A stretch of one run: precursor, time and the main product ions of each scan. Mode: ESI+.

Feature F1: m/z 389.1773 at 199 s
[131.049,5] [165.090,6] [209.079,8] [227.089,54] [228.094,9] [327.180,7] [389.180,100]

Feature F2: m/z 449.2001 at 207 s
[147.047,10] [305.078,5] [449.198,100]

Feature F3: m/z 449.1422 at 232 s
[161.134,4] [179.034,38] [180.038,3] [187.037,3] [255.209,4] [273.222,9] [274.224,3] [285.095,8] [299.089,14] [300.090,3]
[391.100,3] [430.331,24] [431.335,13] [449.142,100]

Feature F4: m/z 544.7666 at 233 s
[115.039,3] [121.067,3] [127.039,2] [145.051,7] [156.101,3] [161.133,11] [255.213,8] [273.224,4] [430.331,10] [431.336,4]
[448.343,7] [457.206,49] [457.707,25] [458.210,8] [512.244,5] [526.755,5] [527.252,5] [535.761,100] [536.263,65] [536.765,22]
[537.262,6] [544.766,6]

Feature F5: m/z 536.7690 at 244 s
[85.030,9] [97.029,9] [135.046,9] [145.048,18] [161.134,26] [163.040,59] [255.211,26] [273.221,20] [359.074,11] [377.085,38]
[414.337,43] [415.340,11] [432.347,30] [433.351,7] [435.274,9] [457.206,100] [457.707,62] [458.208,15] [527.763,76] [528.265,55]
[528.767,20] [536.769,19]

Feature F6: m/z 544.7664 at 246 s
[85.029,4] [97.029,4] [127.040,4] [145.051,7] [161.134,13] [255.211,8] [273.221,5] [430.332,12] [431.334,4] [448.343,9]
[449.343,5] [457.206,53] [457.708,27] [458.211,9] [526.755,4] [527.761,9] [528.268,3] [535.762,100] [536.263,74] [536.765,22]
[537.264,3] [544.769,7]

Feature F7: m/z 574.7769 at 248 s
[97.029,6] [127.040,7] [145.049,7] [255.210,7] [325.108,10] [430.328,7] [431.339,6] [457.205,42] [457.707,18] [490.356,12]
[512.243,15] [512.747,8] [526.758,41] [527.260,26] [527.758,11] [535.761,100] [536.265,67] [536.764,19] [556.762,10] [557.274,6]
[565.772,22] [566.275,17]

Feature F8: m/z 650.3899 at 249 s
[121.066,5] [165.094,4] [253.195,14] [255.211,17] [256.214,5] [271.206,5] [435.274,13] [543.332,11] [545.346,15] [546.351,4]
[572.358,16] [573.361,6] [574.375,21] [575.374,4] [590.368,64] [591.374,26] [592.384,100] [593.387,27] [594.391,5] [632.380,8]
[634.396,11] [650.389,42]

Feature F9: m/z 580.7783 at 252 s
[121.064,7] [127.040,9] [145.049,16] [163.061,9] [177.054,9] [255.211,28] [273.222,10] [275.993,12] [314.142,10] [412.328,7]
[430.329,25] [435.270,7] [457.203,13] [472.207,10] [490.350,23] [542.257,9] [545.343,7] [550.766,21] [551.265,11] [577.391,7]
[578.406,100] [580.775,9]

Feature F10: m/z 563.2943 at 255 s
[121.065,10] [145.049,10] [156.105,5] [161.134,9] [255.208,7] [430.330,7] [456.198,9] [457.205,43] [457.707,19] [458.211,5]
[490.356,7] [512.243,16] [512.746,8] [517.749,5] [518.243,5] [526.757,58] [527.259,24] [527.764,13] [535.762,100] [536.263,43]
[536.763,17] [556.768,13]

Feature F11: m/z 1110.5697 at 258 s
[163.061,10] [255.214,7] [273.219,7] [295.104,5] [414.333,4] [474.359,7] [479.191,5] [576.387,28] [577.396,9] [636.408,45]
[637.420,19] [1032.535,70] [1033.543,34] [1034.547,13] [1035.546,5] [1048.543,10] [1049.545,8] [1092.557,100] [1093.559,62] [1094.572,19]
[1095.556,8] [1108.545,14]

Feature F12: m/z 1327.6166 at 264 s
[127.039,4] [133.049,6] [145.050,7] [163.060,17] [181.123,5] [259.081,6] [265.093,3] [273.221,3] [295.103,17] [325.113,11]
[397.311,9] [399.327,11] [415.321,100] [416.325,27] [417.337,71] [418.340,15] [577.375,16] [578.378,6] [579.389,28] [580.389,9]
[709.416,6] [711.430,3]

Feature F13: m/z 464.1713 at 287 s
[179.035,100] [180.039,14] [197.044,5] [299.093,40] [300.101,10]

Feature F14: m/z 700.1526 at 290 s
[147.044,11] [153.019,17] [273.076,100] [274.080,18] [275.081,2] [305.032,4] [311.024,4] [329.034,14] [330.036,3] [347.045,27]
[348.049,5] [365.054,24] [366.060,4] [475.072,3] [539.103,3] [540.105,2] [541.084,4] [559.088,3] [583.092,11] [584.096,4]
[601.100,20] [602.105,5]

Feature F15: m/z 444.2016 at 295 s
[165.018,55] [166.023,7] [179.034,4] [183.031,4] [221.081,100] [222.085,13] [223.087,3] [285.077,22] [286.076,3] [341.140,14]
[342.140,4]

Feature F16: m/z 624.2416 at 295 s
[393.971,2] [477.990,4] [540.006,11] [558.016,3] [622.029,100]

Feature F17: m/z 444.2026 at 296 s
[165.019,100] [166.022,9] [179.033,3] [183.028,13] [191.035,3] [221.080,20] [222.086,2] [237.136,2] [285.075,62] [286.081,10]
[287.082,2] [341.138,6]

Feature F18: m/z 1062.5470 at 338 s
[145.050,7] [163.061,4] [255.211,18] [273.223,67] [274.227,15] [295.104,4] [436.274,5] [444.348,100] [445.352,38] [446.357,9]
[606.398,18] [607.411,4]

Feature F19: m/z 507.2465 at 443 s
[124.936,11] [142.947,6] [170.980,39] [227.005,13] [245.020,5] [325.209,8] [461.206,15] [479.219,6] [507.246,100]

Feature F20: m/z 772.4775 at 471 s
[184.072,4] [277.181,12] [306.280,100] [307.284,27] [308.289,4]

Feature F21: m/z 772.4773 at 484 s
[111.045,5] [137.062,16] [203.180,6] [231.176,9] [249.187,18] [250.190,5] [277.180,100] [278.184,14] [295.190,5] [320.223,8]
[337.275,19] [338.277,5] [351.220,13] [613.447,72] [614.451,43] [615.450,6] [631.455,25] [632.459,8] [633.471,5] [754.465,5]
[755.468,5] [772.476,7]

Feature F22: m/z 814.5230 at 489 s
[184.073,100] [185.078,8] [519.267,9] [631.564,11] [632.573,4] [814.524,23]

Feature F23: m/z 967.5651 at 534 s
[967.561,100]

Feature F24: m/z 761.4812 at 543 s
[125.001,4] [184.075,53] [226.952,3] [758.570,4] [761.480,100]

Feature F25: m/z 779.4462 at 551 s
[137.060,8] [148.998,5] [175.120,4] [184.073,14] [249.186,9] [277.181,22] [278.182,10] [335.187,5] [373.201,4] [455.219,7]
[589.451,18] [590.445,8] [635.483,9] [636.489,6] [653.439,100] [654.443,39] [655.448,11] [671.451,4] [779.448,71]

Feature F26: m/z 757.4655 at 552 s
[137.060,32] [155.010,5] [179.111,6] [183.041,5] [184.072,54] [221.193,5] [231.174,17] [249.184,24] [263.231,5] [277.179,99]
[278.183,17] [295.191,11] [337.274,15] [597.482,6] [598.481,6] [613.446,100] [614.449,60] [615.451,13] [631.450,6] [637.344,5]

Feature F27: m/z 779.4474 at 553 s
[137.059,9] [148.998,3] [184.073,11] [249.187,6] [277.179,30] [278.184,7] [317.173,8] [335.178,5] [351.219,7] [373.207,5]
[589.446,20] [590.454,11] [635.487,11] [636.481,4] [653.440,94] [654.444,36] [655.445,13] [656.452,3] [671.445,5] [731.478,3]
[776.545,5] [779.445,100]

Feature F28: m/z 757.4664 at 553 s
[111.044,5] [123.117,3] [135.115,5] [137.060,32] [149.133,3] [179.144,5] [183.042,5] [184.073,46] [193.120,3] [203.179,5]
[231.177,10] [249.188,17] [250.185,5] [277.181,100] [278.186,22] [295.189,5] [337.273,8] [351.210,7] [613.446,88] [614.451,42]
[615.452,11] [631.454,7]

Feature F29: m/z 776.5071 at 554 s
[137.059,5] [149.000,4] [184.075,12] [249.187,6] [277.179,10] [485.264,5] [589.448,7] [590.449,5] [591.449,4] [635.467,7]
[649.430,4] [653.441,100] [654.438,33] [655.447,11]

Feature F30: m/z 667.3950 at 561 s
[148.997,26] [387.151,12] [519.408,7] [520.412,5] [541.389,100] [542.393,43] [543.397,11] [559.393,10] [560.396,6] [667.396,65]

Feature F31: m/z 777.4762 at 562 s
[184.075,10] [293.213,5] [347.093,16] [507.408,4] [653.440,5] [777.479,100]

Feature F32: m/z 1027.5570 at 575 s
[959.570,100] [960.569,49] [961.573,26] [962.566,4] [981.569,5]

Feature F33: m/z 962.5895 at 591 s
[681.346,6] [682.351,2] [683.322,2] [683.364,5] [684.368,3] [736.542,3] [962.590,100]

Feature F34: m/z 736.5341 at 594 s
[482.311,1] [736.534,100]

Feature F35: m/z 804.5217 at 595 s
[184.074,6] [679.450,2] [736.534,100] [737.536,40] [738.535,11] [739.539,3] [758.514,3] [759.504,2]

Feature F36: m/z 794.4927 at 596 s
[184.076,6] [736.534,100] [737.536,43] [738.536,11]

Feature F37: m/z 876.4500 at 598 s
[736.535,100] [737.535,62] [738.535,13] [739.551,6] [746.493,3]

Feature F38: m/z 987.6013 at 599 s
[681.353,6] [709.371,5] [736.532,8] [923.574,4] [987.601,100]

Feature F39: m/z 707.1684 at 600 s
[293.208,6] [707.170,100]

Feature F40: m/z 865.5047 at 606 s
[519.294,8] [520.299,3] [559.287,3] [797.517,100] [798.522,56] [799.526,14] [800.529,3] [819.498,4]

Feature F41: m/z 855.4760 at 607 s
[519.299,7] [520.295,4] [797.517,100] [798.520,52] [799.522,14] [800.523,2]

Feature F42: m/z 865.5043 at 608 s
[519.296,13] [520.295,4] [559.285,3] [797.517,100] [798.520,57] [798.603,2] [799.521,13] [800.533,3] [819.504,3]

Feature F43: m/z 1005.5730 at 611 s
[681.342,2] [937.586,100] [938.589,55] [939.593,21] [940.591,3]

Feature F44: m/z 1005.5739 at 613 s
[659.360,2] [937.585,100] [938.589,66] [939.593,17] [940.588,3]

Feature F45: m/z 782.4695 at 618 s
[146.983,6] [184.074,36] [325.211,5] [439.222,9] [503.229,7] [504.246,9] [653.472,18] [779.482,10] [780.542,9] [782.469,100]

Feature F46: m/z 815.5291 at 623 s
[184.070,2] [377.269,10] [378.270,1] [379.273,1] [461.254,2] [631.569,1] [645.476,2] [681.504,1] [745.478,2] [747.496,1]
[812.500,1] [815.529,100]

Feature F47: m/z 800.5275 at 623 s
[146.979,7] [184.072,13] [226.951,6] [342.775,4] [519.218,4] [519.292,15] [520.288,4] [521.308,25] [522.310,4] [596.476,4]
[617.453,12] [618.456,5] [675.518,17] [676.522,7] [741.433,6] [745.471,5] [797.512,9] [798.515,5] [800.537,100]

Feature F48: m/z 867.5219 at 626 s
[519.287,6] [521.304,4] [522.308,2] [799.533,100] [800.535,58] [801.541,16] [821.518,4] [822.518,2]

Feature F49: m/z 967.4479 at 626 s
[519.292,4] [521.303,3] [799.533,100] [800.534,49] [801.540,12] [802.543,2]

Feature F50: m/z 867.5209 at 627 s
[299.072,2] [519.297,5] [521.308,3] [561.309,3] [562.301,2] [599.504,2] [799.534,100] [800.458,3] [800.535,58] [801.538,12]
[802.546,5] [821.507,2]

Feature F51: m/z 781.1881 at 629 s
[184.073,100] [185.075,4] [335.255,4] [467.374,6] [651.459,10] [652.466,9] [777.464,4] [778.474,8] [778.531,8] [779.485,5]
[781.188,42]

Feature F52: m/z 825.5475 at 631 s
[226.954,4] [429.339,3] [519.298,10] [547.319,5] [823.502,4] [825.548,100]

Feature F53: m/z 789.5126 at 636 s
[184.072,13] [277.183,7] [278.182,5] [533.283,7] [534.273,6] [613.482,4] [614.454,7] [787.538,15] [789.510,100]

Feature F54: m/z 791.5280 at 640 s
[377.269,9] [378.273,3] [419.234,2] [437.255,2] [789.506,2] [791.529,100]

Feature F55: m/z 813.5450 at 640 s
[216.926,41] [218.920,31] [301.213,49] [325.219,34] [535.333,45] [745.476,51] [746.479,55] [810.611,100] [811.624,59]

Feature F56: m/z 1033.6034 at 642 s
[682.351,2] [965.615,100] [966.622,57] [967.623,17] [968.630,4]

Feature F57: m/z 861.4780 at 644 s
[521.311,10] [583.251,5] [606.243,7] [775.529,6] [801.551,79] [802.554,44] [803.551,9] [857.577,8] [858.076,8] [858.572,15]
[859.080,16] [859.584,8] [861.477,100]

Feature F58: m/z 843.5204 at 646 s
[497.311,4] [519.294,9] [537.297,3] [613.487,3] [614.486,6] [615.483,3] [775.534,100] [776.539,49] [777.541,11] [778.542,3]
[797.512,4]

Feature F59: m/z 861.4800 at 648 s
[216.925,3] [226.951,5] [352.898,3] [583.256,8] [605.234,8] [746.494,4] [801.549,46] [802.555,16] [803.564,5] [858.568,3]
[859.597,3] [861.478,100]

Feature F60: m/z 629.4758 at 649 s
[313.276,9] [317.211,36] [373.239,15] [374.235,5] [627.517,6] [629.480,100]

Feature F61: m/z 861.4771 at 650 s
[158.965,2] [216.918,4] [226.950,2] [583.252,10] [584.249,5] [605.235,8] [606.242,4] [635.469,2] [745.479,3] [801.552,4]
[802.540,3] [859.077,3] [861.476,100]

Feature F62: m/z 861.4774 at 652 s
[216.921,3] [226.954,5] [584.256,2] [605.225,6] [606.245,3] [859.079,4] [859.579,2] [861.477,100]

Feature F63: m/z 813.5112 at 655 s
[216.922,5] [226.952,5] [533.268,10] [557.264,14] [558.267,5] [745.478,10] [746.489,8] [813.508,100]

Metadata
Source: Solanum lycopersicum
Acquired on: maXis
Study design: Tomato samples from different sources (grocery store, farmer's market, home garden), product types (fresh, canned, sundried) and ripening days were profiled by untargeted LC-MS/MS for a food metabolomics class. The design allows comparison of storage time and product type.
Extract: ethanol-water (19:1)
Strain: cherry tomato
Method: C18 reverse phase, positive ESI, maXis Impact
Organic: yes
Setting: Home Garden
Treatment: fresh
Material: tomato fruit
Dataset: Sytem wide MS class 2018 Food group 2 tomato
Repository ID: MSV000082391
